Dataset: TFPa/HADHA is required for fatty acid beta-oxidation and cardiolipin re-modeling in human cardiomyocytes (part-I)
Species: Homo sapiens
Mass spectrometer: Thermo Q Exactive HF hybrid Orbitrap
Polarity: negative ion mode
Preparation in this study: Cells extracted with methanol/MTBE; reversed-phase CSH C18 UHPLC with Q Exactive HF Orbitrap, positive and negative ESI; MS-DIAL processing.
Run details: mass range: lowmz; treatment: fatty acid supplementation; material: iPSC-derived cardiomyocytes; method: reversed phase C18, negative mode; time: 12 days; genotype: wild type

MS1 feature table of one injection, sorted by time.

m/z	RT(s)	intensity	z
212.056	294	2.5e5	-
211.228	295	2.1e5	-
688.493	295	1.9e5	-
884.565	295	1.7e5	-
212.015	295	5.3e5	-
742.540	295	1.9e5	1
209.640	295	1.8e5	-
483.328	295	1.2e5	-
708.498	296	1.7e5	-
208.353	296	1.3e5	-
341.128	296	1.1e5	-
819.551	296	1.1e5	-
762.530	296	5.8e5	1
204.144	296	3.1e5	-
792.533	296	2.5e5	1
204.150	296	1.6e5	-
311.169	296	1.4e5	-
204.395	296	1.4e5	-
570.467	296	1.2e5	-
594.511	296	4.3e5	1
775.598	296	3.9e5	1
898.580	296	2.1e5	1
580.495	296	1.8e5	-
352.213	296	1.1e5	-
215.900	297	1.7e5	-
184.627	298	1.4e5	-
208.350	298	1.4e5	-
367.358	298	7.9e5	1
873.588	298	1.2e5	-
772.530	298	1.1e5	1
619.462	299	1.5e5	-
212.093	299	2.6e5	-
212.100	299	1.3e5	-
818.549	300	1.4e5	-
239.095	300	1.2e5	-
910.581	300	1.1e5	-
133.051	300	1.0e5	-
212.015	300	5.4e5	-
889.583	300	3.4e5	1
892.609	300	1.7e5	1
723.498	300	1.3e5	-
924.597	300	1.2e5	-
752.544	301	8.1e5	-
255.073	301	1.4e5	-
749.911	301	1.1e5	-
304.248	301	1.6e5	-
215.897	301	1.5e5	-
212.051	301	1.3e5	-
831.538	301	1.4e5	-
165.040	302	9.1e5	-
212.133	302	6.4e5	-
187.384	302	4.3e5	-
223.028	302	3.9e5	-
393.295	302	2.6e5	-
187.389	302	2.3e5	-
952.236	302	2.0e5	1
187.635	302	1.8e5	-
297.047	302	1.7e5	-
846.527	302	1.7e5	-
753.547	302	1.6e5	-
191.131	302	1.6e5	-
951.235	302	1.4e5	-
240.059	302	1.4e5	-
241.056	302	1.2e5	-
144.019	302	1.2e5	-
115.029	302	1.2e5	-
279.233	302	1.6e5	-
256.083	302	1.3e5	-
166.040	302	1.2e5	-
339.233	303	1.1e5	-
212.018	303	8.0e5	-
420.323	303	1.4e5	-
577.415	304	1.8e5	1
197.136	304	1.6e5	-
867.597	304	1.3e5	-
272.096	304	1.6e5	-
473.283	304	1.3e5	-
814.561	305	1.0e6	-
775.550	305	7.8e5	1
114.935	305	2.4e5	-
800.538	305	1.3e5	-
827.558	305	1.1e5	-
116.933	306	1.4e5	-
815.565	306	5.4e5	-
445.369	306	3.9e5	1
864.577	306	1.7e5	1
804.576	306	1.7e5	-
910.581	306	1.4e5	1
144.019	306	1.2e5	-
786.531	306	1.0e5	-
114.935	307	2.1e5	-
818.548	307	1.6e5	1
208.351	307	1.4e5	-
131.035	307	1.1e5	-
115.075	307	1.1e5	-
212.130	307	7.7e5	-
429.374	307	4.8e5	1
139.006	307	2.9e5	-
269.249	307	2.0e5	-
122.035	307	1.9e5	-
772.530	307	7.7e5	1
367.244	307	7.0e5	1
136.891	307	6.1e5	-
135.894	307	2.1e5	-
132.899	307	1.5e5	-
166.032	307	1.2e5	-
122.968	307	1.2e5	-
836.583	308	4.4e5	-
899.603	308	3.5e5	1
493.359	308	3.3e5	1
393.285	308	1.9e5	-
822.528	308	1.3e5	1
212.097	308	1.2e5	-
369.159	308	1.1e5	-
148.051	308	1.4e5	-
178.061	308	1.4e5	-
146.965	308	1.2e5	-
489.395	309	2.8e5	1
837.586	309	2.5e5	-
889.583	309	1.6e5	-
171.066	309	1.2e5	-
117.045	309	1.1e5	-
826.557	309	1.1e5	-
854.593	310	6.7e5	1
331.267	310	1.9e5	-
107.024	310	1.7e5	-
748.529	310	1.7e5	-
345.138	310	1.5e5	-
508.350	310	1.4e5	-
481.331	310	1.3e5	-
128.034	310	1.0e5	-
786.566	310	6.1e5	1
112.984	310	1.8e5	-
212.127	311	2.5e5	-
134.035	311	2.0e5	-
121.040	311	1.9e5	-
812.583	311	7.5e5	1
105.045	311	1.2e5	-
790.502	312	2.1e5	1
215.900	312	1.2e5	-
208.349	312	1.1e5	-
212.020	313	7.4e5	-
805.520	313	2.5e5	-
212.926	313	2.1e5	-
211.228	313	2.1e5	-
394.263	313	3.9e5	1
325.184	313	3.0e5	-
159.978	313	1.5e5	-
208.354	313	1.2e5	-
852.613	314	7.2e5	1
180.633	314	6.8e5	-
180.879	314	5.2e5	-
804.517	314	4.8e5	-
116.927	314	4.4e5	-
722.145	314	2.9e5	-
180.884	314	2.8e5	-
1054.789	314	2.8e5	1
907.564	314	2.4e5	1
786.513	314	1.9e5	-
723.868	314	1.8e5	-
838.599	314	1.6e5	1
102.931	314	1.5e5	-
115.919	315	8.4e5	-
915.598	315	4.7e5	1
785.510	315	3.1e5	-
715.577	315	2.0e5	-
772.551	316	6.0e5	-
854.591	316	6.0e5	1
101.932	316	4.8e5	-
142.019	316	2.6e5	-
843.595	316	2.4e5	-
791.547	316	2.2e5	-
114.935	316	1.9e5	-
311.169	316	1.9e5	-
156.980	316	2.4e5	-
304.245	316	1.7e5	-
508.376	317	1.4e5	-
215.899	317	1.4e5	-
848.455	317	1.0e6	1
159.975	317	5.8e5	-
139.006	317	4.5e5	-
811.526	317	3.0e5	-
802.598	317	2.8e5	1
773.554	317	2.4e5	-
114.935	317	1.7e5	-
816.518	317	1.6e5	-
160.973	317	1.5e5	-
116.920	317	1.4e5	-
303.233	317	1.2e5	-
383.175	318	2.2e5	-
187.388	318	1.9e5	-
1080.803	318	1.2e5	1
187.132	318	7.7e5	-
316.104	318	4.4e5	1
187.138	318	3.9e5	-
187.383	318	3.6e5	-
830.533	318	3.4e5	1
211.228	318	2.1e5	-
933.581	318	2.0e5	1
212.926	318	1.9e5	-
